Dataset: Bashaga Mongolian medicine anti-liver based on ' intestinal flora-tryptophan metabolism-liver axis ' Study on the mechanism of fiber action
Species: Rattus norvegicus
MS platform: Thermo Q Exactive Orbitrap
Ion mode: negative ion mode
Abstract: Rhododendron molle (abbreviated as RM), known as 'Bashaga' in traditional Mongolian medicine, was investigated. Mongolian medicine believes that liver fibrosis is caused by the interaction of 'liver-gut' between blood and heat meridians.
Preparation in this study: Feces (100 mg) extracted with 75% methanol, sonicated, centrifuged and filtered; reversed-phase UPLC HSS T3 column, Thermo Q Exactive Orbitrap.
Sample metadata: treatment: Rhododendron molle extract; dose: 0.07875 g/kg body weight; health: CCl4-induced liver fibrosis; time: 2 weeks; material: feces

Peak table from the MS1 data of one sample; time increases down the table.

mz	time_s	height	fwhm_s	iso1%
383.2417	423	6.0e4	9	-
247.8921	423	5.6e4	37	-
172.8670	423	4.4e4	20	-
635.4165	423	4.4e4	37	-
226.8236	423	4.3e4	15	-
337.2385	423	4.0e4	13	-
212.9872	423	3.8e4	45	-
144.8645	423	3.6e4	11	-
308.8637	423	3.2e4	11	-
245.8946	425	3.3e5	20	-
219.8449	425	1.4e5	20	-
351.1848	425	1.1e5	9	-
180.8987	425	1.1e5	33	-
205.8391	425	1.0e5	20	-
320.1900	425	8.5e4	9	-
393.2649	425	8.1e4	9	-
489.3593	425	7.8e4	13	-
405.2646	425	7.8e4	11	-
170.8699	425	6.1e4	15	-
100.9322	425	5.4e4	22	-
104.9267	425	5.4e4	22	-
551.3956	425	4.4e4	13	-
163.0027	425	3.0e4	13	-
347.2228	427	1.7e5	7	-
429.3009	427	1.3e5	9	-
567.3904	427	6.6e4	20	-
155.8646	427	5.2e4	17	-
605.4422	427	4.8e4	20	-
118.9257	427	4.1e4	13	-
455.3170	429	1.7e5	6	-
500.2782	431	4.3e5	6	-
557.3147	431	3.3e5	8	-
511.2730	431	3.2e5	10	-
371.1893	431	3.2e5	10	-
890.5372	431	3.1e5	12	-
519.1528	431	1.5e5	15	-
489.2152	433	5.3e5	10	-
735.4457	433	4.8e5	8	-
311.1685	433	4.7e5	10	-
381.2310	433	2.8e5	8	-
